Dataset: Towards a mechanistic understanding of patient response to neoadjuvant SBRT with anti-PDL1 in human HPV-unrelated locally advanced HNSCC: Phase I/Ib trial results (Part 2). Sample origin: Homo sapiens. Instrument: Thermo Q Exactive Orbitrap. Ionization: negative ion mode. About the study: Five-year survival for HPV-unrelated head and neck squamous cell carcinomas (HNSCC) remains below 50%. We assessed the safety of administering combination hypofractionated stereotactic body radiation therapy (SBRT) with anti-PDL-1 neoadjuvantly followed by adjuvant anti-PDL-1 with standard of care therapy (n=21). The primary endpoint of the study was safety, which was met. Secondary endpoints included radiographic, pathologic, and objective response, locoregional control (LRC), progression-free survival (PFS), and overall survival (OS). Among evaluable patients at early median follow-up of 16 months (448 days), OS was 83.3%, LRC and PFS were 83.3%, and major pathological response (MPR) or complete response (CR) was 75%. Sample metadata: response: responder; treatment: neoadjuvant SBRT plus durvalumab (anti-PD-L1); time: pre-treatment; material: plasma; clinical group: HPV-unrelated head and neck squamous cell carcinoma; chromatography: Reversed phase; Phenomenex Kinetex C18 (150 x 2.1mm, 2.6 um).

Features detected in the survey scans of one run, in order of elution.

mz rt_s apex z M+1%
214.073 135 9.1e4 - -
181.026 135 9.0e4 - -
200.021 135 9.0e4 - -
224.068 135 8.7e4 - -
187.049 135 8.5e4 - -
185.021 135 8.3e4 - -
139.025 135 8.3e4 - -
167.020 135 7.7e4 - -
171.054 135 7.6e4 - -
105.019 135 7.6e4 - -
238.084 135 7.5e4 - -
154.040 135 7.4e4 - -
105.008 135 7.2e4 - -
173.010 135 7.2e4 - -
191.057 135 6.9e4 - -
266.080 135 6.9e4 - -
179.056 135 6.9e4 - -
171.018 135 6.9e4 - -
164.033 135 6.9e4 - -
152.045 135 6.8e4 - -
228.052 135 6.4e4 - -
196.050 135 6.3e4 - -
222.042 135 6.3e4 - -
233.058 135 6.1e4 - -
264.064 135 6.0e4 - -
194.034 135 6.0e4 - -
197.021 135 6.0e4 - -
165.004 135 5.9e4 - -
212.045 135 5.9e4 - -
226.073 135 5.8e4 - -
243.063 135 5.8e4 - -
241.048 135 5.8e4 - -
251.068 135 5.7e4 - -
210.065 135 5.6e4 - -
198.053 135 5.5e4 - -
195.030 135 5.5e4 - -
212.068 135 5.3e4 - -
153.020 135 5.3e4 - -
198.029 135 5.2e4 - -
231.063 135 5.2e4 - -
196.038 135 5.2e4 - -
253.809 135 5.0e4 - -
189.052 135 4.9e4 - -
199.049 135 4.9e4 - -
213.041 135 4.8e4 - -
295.807 135 4.8e4 - -
124.998 135 4.7e4 - -
254.079 135 4.7e4 - -
109.027 135 4.7e4 - -
236.057 135 4.6e4 - -
162.017 135 4.5e4 - -
253.084 135 4.5e4 - -
226.036 135 4.5e4 - -
217.047 135 4.5e4 - -
189.028 135 4.5e4 - -
227.032 135 4.5e4 - -
211.049 135 4.4e4 - -
178.036 135 4.4e4 - -
226.048 135 4.4e4 - -
152.009 135 4.3e4 - -
212.021 135 4.2e4 - -
247.073 135 4.2e4 - -
195.054 135 4.2e4 - -
249.053 135 4.1e4 - -
278.079 135 4.0e4 - -
139.014 135 3.9e4 - -
136.998 135 3.8e4 - -
164.009 135 3.7e4 - -
180.018 135 3.7e4 - -
255.063 135 3.6e4 - -
275.080 135 3.6e4 - -
151.014 135 3.6e4 - -
249.064 135 3.4e4 - -
175.049 135 3.3e4 - -
239.032 135 3.3e4 - -
215.057 135 3.1e4 - -
81.008 135 3.1e4 - -
263.069 135 3.0e4 - -
180.031 136 2.3e5 1 17
194.046 136 2.1e5 - -
211.073 136 2.0e5 - -
154.027 136 2.0e5 - -
96.008 136 1.6e5 - -
181.051 136 1.5e5 - -
189.041 136 1.4e5 - -
211.037 136 1.3e5 - -
193.026 136 1.3e5 - -
236.069 136 1.3e5 - -
121.003 136 1.3e5 - -
196.026 136 1.3e5 - -
128.024 136 1.3e5 - -
106.016 136 1.2e5 - -
169.026 136 1.2e5 - -
208.062 136 1.2e5 - -
237.053 136 1.1e5 - -
129.019 136 1.1e5 - -
158.022 136 1.1e5 - -
192.031 136 1.0e5 - -
77.013 136 9.6e4 - -
214.036 136 9.3e4 - -
235.073 136 9.2e4 - -
234.053 136 9.2e4 - -
115.029 136 8.8e4 - -
250.084 136 8.5e4 - -
224.057 136 8.0e4 - -
248.069 136 8.0e4 - -
238.048 136 7.9e4 - -
240.064 136 7.6e4 - -
206.046 136 7.5e4 - -
208.037 136 7.5e4 - -
209.021 136 6.7e4 - -
199.025 136 6.7e4 - -
197.034 136 6.6e4 - -
85.003 136 6.4e4 - -
140.012 136 6.4e4 - -
179.035 136 6.3e4 - -
106.027 136 6.1e4 - -
109.014 136 5.8e4 - -
250.048 136 5.7e4 - -
219.042 136 5.6e4 - -
208.026 136 5.4e4 - -
224.032 136 5.3e4 - -
220.037 136 4.9e4 - -
235.037 136 4.9e4 - -
195.067 136 4.8e4 - -
220.062 136 4.7e4 - -
246.053 136 4.6e4 - -
261.064 136 4.6e4 - -
181.039 136 4.6e4 - -
262.084 136 4.4e4 - -
127.016 136 4.4e4 - -
232.037 136 4.4e4 - -
91.005 136 4.1e4 - -
162.053 136 4.0e4 - -
253.048 136 3.9e4 - -
194.021 136 3.9e4 - -
260.069 136 3.7e4 - -
181.015 136 3.4e4 - -
236.032 136 3.4e4 - -
205.026 136 3.3e4 - -
231.042 136 3.3e4 - -
210.029 136 3.3e4 - -
209.046 136 3.3e4 - -
185.070 136 3.3e4 - -
268.059 136 3.2e4 - -
235.049 136 3.1e4 - -
247.048 136 3.1e4 - -
254.043 136 3.0e4 - -
279.075 136 2.9e4 - -
197.154 136 8.1e4 - -
164.057 136 4.3e4 - -
228.064 136 3.6e4 - -
192.015 136 3.5e4 - -
263.080 136 3.3e4 - -
365.218 136 1.3e5 - -
96.019 136 1.1e5 - -
467.286 136 8.8e4 - -
100.014 136 8.4e4 - -
125.034 136 8.1e4 - -
252.100 136 7.7e4 - -
241.084 136 5.8e4 - -
203.057 136 5.1e4 - -
72.992 136 4.9e4 - -
140.045 136 4.6e4 - -
105.027 136 4.1e4 - -
112.014 136 3.6e4 - -
125.009 136 3.3e4 - -
240.052 136 3.1e4 - -
297.243 137 1.1e5 - -
216.088 137 5.3e4 - -
185.065 137 4.3e4 - -
305.197 138 9.4e4 - -
229.084 138 6.0e4 - -
201.089 138 5.0e4 - -
266.116 138 4.0e4 - -
151.061 138 3.0e4 - -
121.039 138 1.4e5 - -
84.008 138 7.9e4 - -
133.003 138 5.3e4 - -
86.023 138 4.2e4 - -
92.032 138 3.6e4 - -
110.023 138 3.5e4 - -
212.021 138 3.4e4 - -
228.089 138 3.4e4 - -
114.018 138 3.2e4 - -
68.013 139 2.3e5 - -
80.024 139 8.9e4 - -
173.057 139 7.3e4 - -
135.055 139 4.0e4 - -
187.081 139 3.2e4 - -
120.032 139 2.9e4 - -
83.000 139 2.6e4 - -
154.027 141 1.5e5 - -
114.008 141 1.4e5 - -
173.070 141 3.4e4 - -
180.018 141 2.8e4 - -
173.029 141 2.6e4 - -
264.100 141 4.9e4 - -
391.305 141 3.3e4 - -
268.095 141 2.6e4 - -
